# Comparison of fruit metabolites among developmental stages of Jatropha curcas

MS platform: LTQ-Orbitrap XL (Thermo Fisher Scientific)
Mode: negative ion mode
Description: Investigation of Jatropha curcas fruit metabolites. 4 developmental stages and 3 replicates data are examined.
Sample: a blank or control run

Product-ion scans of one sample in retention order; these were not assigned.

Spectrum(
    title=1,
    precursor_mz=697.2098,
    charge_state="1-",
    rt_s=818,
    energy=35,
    ms2=[(347.844, 100), (207.133, 43), (304.118, 40), (593.125, 18), (638.682, 12), (653.177, 8), (305.990, 7), (574.929, 5), (585.247, 4), (538.088, 4)]
)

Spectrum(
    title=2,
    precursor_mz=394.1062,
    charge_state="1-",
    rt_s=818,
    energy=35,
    ms2=[(347.874, 100), (315.940, 13), (362.160, 11), (313.254, 10)]
)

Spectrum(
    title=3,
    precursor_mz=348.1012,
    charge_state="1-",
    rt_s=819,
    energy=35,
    ms2=[(207.097, 100), (304.100, 83)]
)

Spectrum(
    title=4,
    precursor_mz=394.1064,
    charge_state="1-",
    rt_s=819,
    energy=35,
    ms2=[(347.737, 100), (192.061, 26), (337.987, 25), (304.307, 15), (142.057, 11), (337.211, 11), (360.250, 8), (348.432, 7)]
)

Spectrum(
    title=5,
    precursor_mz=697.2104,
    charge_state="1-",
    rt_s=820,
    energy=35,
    ms2=[(347.915, 100), (207.148, 51), (304.154, 29), (593.021, 14), (347.243, 9), (541.114, 7), (538.063, 7), (638.691, 5), (609.342, 5), (343.902, 5), (619.032, 4)]
)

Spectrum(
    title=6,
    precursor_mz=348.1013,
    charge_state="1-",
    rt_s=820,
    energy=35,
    ms2=[(207.058, 100), (304.046, 82)]
)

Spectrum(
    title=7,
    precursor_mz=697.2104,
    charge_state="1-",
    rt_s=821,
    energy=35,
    ms2=[(347.911, 100), (304.009, 32), (207.054, 25), (619.036, 17), (638.696, 8), (538.191, 6)]
)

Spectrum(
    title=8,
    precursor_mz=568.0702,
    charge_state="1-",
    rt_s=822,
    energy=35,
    ms2=[(347.934, 100), (207.052, 36), (304.044, 23), (347.173, 18)]
)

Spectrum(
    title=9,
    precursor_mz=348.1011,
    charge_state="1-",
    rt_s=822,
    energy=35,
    ms2=[(207.022, 100), (304.078, 83)]
)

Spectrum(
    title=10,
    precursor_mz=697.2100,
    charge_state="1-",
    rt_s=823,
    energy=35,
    ms2=[(347.924, 100), (207.149, 43), (304.195, 17), (618.985, 16), (592.828, 11), (582.245, 6)]
)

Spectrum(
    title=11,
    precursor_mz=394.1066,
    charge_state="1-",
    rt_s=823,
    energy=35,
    ms2=[(348.005, 100), (367.153, 28), (333.377, 27), (297.994, 25), (349.863, 19), (376.017, 8), (316.123, 6)]
)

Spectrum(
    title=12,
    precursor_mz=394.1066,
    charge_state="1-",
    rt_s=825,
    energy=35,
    ms2=[(347.945, 100), (309.020, 41), (376.354, 41), (332.812, 40), (322.039, 25), (336.906, 20)]
)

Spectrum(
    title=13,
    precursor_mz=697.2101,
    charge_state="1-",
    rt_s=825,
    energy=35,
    ms2=[(347.981, 100), (304.113, 40), (207.155, 29), (347.374, 13), (582.251, 12), (619.041, 8), (537.865, 8), (592.537, 7), (609.552, 5), (652.914, 4)]
)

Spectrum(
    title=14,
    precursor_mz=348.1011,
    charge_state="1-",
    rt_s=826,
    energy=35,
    ms2=[(207.076, 100), (304.156, 85)]
)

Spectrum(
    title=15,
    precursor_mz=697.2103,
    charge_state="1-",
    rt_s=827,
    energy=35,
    ms2=[(347.793, 100), (207.119, 39), (304.161, 25), (593.221, 10), (618.976, 7), (640.157, 6), (652.996, 6), (559.198, 5), (270.253, 5), (515.124, 5)]
)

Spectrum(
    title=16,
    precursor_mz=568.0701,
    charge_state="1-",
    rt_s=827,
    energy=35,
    ms2=[(347.900, 100), (207.017, 48), (304.127, 20), (219.097, 6)]
)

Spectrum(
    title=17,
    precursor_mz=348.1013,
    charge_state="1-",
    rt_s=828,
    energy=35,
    ms2=[(207.062, 100), (304.089, 87)]
)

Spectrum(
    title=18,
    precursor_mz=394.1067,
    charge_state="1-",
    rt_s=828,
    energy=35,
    ms2=[(347.791, 100), (271.119, 14), (207.043, 10), (128.219, 10), (172.365, 8)]
)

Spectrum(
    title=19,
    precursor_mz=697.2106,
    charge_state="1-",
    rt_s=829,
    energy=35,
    ms2=[(347.737, 100), (207.041, 47), (304.212, 33), (653.176, 8), (559.258, 7), (540.810, 4)]
)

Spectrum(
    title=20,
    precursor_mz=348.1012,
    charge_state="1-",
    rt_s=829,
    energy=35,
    ms2=[(207.088, 100), (304.051, 80)]
)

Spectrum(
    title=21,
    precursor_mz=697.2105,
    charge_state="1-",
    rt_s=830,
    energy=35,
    ms2=[(347.940, 100), (207.054, 28), (304.006, 19), (653.077, 10), (618.763, 6), (494.189, 4), (541.180, 4)]
)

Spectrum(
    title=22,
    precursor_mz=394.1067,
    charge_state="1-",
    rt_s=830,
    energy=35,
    ms2=[(347.883, 100), (375.843, 46)]
)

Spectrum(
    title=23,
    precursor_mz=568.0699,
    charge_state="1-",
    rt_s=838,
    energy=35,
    ms2=[(347.963, 100), (207.017, 35), (304.082, 28), (347.159, 13), (219.077, 6)]
)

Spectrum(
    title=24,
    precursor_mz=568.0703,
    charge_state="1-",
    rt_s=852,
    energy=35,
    ms2=[(347.857, 100), (207.012, 53), (304.061, 26), (346.843, 8), (219.022, 4)]
)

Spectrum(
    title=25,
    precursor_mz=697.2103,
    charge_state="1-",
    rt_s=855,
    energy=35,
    ms2=[(347.843, 100), (207.052, 47), (304.073, 37), (593.189, 14), (541.597, 8), (575.011, 7), (538.214, 7), (639.870, 6), (494.296, 6), (652.702, 6), (347.231, 6), (682.050, 5), (549.307, 4), (241.788, 4)]
)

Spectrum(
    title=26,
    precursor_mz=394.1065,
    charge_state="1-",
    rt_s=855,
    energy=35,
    ms2=[(348.243, 100), (373.785, 34), (191.932, 33), (350.004, 32), (325.383, 24), (304.195, 23), (220.005, 17)]
)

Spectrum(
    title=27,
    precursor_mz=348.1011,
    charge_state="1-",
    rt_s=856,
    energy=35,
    ms2=[(207.155, 100), (304.097, 85)]
)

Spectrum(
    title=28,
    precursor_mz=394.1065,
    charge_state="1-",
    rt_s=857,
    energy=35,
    ms2=[(347.973, 100), (326.117, 20), (335.046, 15)]
)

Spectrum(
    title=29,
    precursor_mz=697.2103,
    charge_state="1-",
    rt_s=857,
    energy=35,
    ms2=[(347.888, 100), (207.102, 55), (304.228, 48), (537.922, 14), (653.254, 10), (593.240, 10), (678.570, 5)]
)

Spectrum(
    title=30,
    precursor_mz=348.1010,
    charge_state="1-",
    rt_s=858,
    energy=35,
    ms2=[(207.103, 100), (304.033, 81)]
)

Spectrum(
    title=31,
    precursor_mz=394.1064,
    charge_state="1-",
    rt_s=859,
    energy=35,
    ms2=[(347.743, 100), (207.254, 18), (332.988, 17), (293.115, 12), (125.962, 9)]
)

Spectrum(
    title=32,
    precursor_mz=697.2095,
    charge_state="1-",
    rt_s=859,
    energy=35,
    ms2=[(347.796, 100), (207.141, 28), (593.005, 19), (304.082, 18), (653.477, 9), (619.132, 7), (638.927, 5), (537.669, 4)]
)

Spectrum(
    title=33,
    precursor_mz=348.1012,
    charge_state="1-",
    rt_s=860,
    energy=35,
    ms2=[(207.062, 100), (304.087, 83)]
)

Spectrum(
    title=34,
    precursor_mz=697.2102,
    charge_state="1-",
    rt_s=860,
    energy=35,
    ms2=[(347.961, 100), (206.989, 33), (347.361, 27), (304.004, 22), (593.089, 16), (618.821, 9), (644.917, 9), (638.785, 5), (494.445, 5), (676.787, 5)]
)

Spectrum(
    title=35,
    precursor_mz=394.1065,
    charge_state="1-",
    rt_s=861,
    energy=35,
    ms2=[(347.732, 100), (360.010, 34)]
)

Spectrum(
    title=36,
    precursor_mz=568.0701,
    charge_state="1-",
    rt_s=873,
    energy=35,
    ms2=[(347.845, 100), (207.119, 32), (304.168, 24)]
)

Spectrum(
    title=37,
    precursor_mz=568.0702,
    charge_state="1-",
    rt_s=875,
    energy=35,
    ms2=[(348.026, 100), (207.080, 65), (304.198, 31), (347.362, 24)]
)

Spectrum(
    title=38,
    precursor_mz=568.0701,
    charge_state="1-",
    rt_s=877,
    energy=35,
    ms2=[(347.824, 100), (207.188, 50), (304.129, 26)]
)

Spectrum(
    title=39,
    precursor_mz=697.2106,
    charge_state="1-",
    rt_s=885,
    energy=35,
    ms2=[(347.925, 100), (207.104, 53), (304.066, 44), (619.167, 12), (638.750, 8), (653.010, 8), (591.942, 6), (593.088, 5)]
)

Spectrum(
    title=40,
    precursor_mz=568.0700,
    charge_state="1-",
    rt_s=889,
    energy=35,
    ms2=[(347.776, 100), (207.104, 41), (304.159, 16)]
)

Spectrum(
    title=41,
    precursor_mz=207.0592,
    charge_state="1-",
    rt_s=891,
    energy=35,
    ms2=[(173.116, 100), (74.084, 33), (163.065, 30), (189.003, 7)]
)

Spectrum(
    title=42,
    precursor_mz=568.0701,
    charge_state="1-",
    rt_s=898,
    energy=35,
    ms2=[(347.851, 100), (207.093, 25), (304.124, 24)]
)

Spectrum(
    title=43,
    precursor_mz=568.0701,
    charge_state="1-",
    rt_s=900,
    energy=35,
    ms2=[(347.806, 100), (207.186, 49), (304.141, 26), (219.132, 5)]
)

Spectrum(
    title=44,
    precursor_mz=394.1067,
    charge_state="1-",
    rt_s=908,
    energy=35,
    ms2=[(347.990, 100), (325.132, 25), (298.020, 23), (350.859, 9)]
)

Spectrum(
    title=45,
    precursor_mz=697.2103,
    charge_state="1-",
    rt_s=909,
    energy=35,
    ms2=[(347.769, 100), (207.074, 25), (304.086, 21), (593.200, 7), (579.433, 6)]
)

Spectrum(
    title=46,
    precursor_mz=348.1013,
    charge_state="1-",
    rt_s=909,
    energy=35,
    ms2=[(207.049, 100), (304.021, 79)]
)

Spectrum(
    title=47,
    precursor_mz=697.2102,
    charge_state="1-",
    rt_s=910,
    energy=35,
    ms2=[(348.052, 100), (207.047, 75), (304.146, 54), (347.298, 20), (619.086, 9), (494.672, 8), (593.131, 6), (520.335, 6), (524.391, 5), (606.767, 4)]
)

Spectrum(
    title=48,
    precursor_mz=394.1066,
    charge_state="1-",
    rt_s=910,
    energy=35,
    ms2=[(347.880, 100), (142.058, 26), (297.188, 17), (376.894, 9), (218.261, 7)]
)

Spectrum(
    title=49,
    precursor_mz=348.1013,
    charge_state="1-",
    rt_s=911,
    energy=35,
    ms2=[(207.059, 100), (304.026, 82)]
)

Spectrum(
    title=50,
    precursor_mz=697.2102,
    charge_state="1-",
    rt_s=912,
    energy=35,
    ms2=[(347.814, 100), (207.127, 38), (304.217, 34), (593.168, 21), (582.558, 5), (653.027, 4), (585.137, 4)]
)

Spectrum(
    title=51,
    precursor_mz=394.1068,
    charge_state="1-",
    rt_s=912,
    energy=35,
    ms2=[(348.011, 100), (376.050, 57), (221.116, 56), (303.950, 38), (127.960, 33), (331.181, 28), (337.114, 26), (365.273, 24), (349.044, 24)]
)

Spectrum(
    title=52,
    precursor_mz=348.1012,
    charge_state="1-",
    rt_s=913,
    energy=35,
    ms2=[(207.041, 100), (304.026, 82)]
)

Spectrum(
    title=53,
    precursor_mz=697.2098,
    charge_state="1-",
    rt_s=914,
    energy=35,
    ms2=[(347.847, 100), (207.183, 60), (304.102, 40), (653.108, 12), (592.994, 11), (537.984, 6), (618.581, 4)]
)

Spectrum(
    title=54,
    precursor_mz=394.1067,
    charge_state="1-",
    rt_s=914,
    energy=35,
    ms2=[(347.995, 100), (377.098, 39), (346.903, 32)]
)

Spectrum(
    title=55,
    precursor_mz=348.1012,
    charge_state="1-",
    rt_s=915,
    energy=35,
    ms2=[(207.062, 100), (304.050, 80)]
)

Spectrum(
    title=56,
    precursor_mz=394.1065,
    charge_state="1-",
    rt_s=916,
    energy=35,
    ms2=[(347.891, 100), (350.122, 59), (160.983, 42), (358.180, 30), (251.289, 23), (308.009, 14), (207.059, 11), (174.963, 9)]
)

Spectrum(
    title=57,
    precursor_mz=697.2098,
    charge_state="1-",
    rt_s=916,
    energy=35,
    ms2=[(347.793, 100), (207.093, 53), (304.072, 50), (593.081, 16), (634.205, 10), (638.999, 8), (349.862, 8), (537.966, 8), (574.945, 7), (633.130, 6), (610.725, 5)]
)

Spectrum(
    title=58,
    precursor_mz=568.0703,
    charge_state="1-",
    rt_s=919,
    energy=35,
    ms2=[(348.067, 100), (304.167, 56), (207.069, 51), (347.413, 51), (416.220, 6)]
)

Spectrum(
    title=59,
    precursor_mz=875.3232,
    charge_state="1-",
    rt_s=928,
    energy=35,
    ms2=[(709.912, 100), (727.763, 42), (828.545, 23), (668.203, 21), (728.385, 6), (625.932, 5)]
)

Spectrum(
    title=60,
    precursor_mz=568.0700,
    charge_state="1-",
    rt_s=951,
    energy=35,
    ms2=[(347.805, 100), (207.172, 42), (304.138, 26)]
)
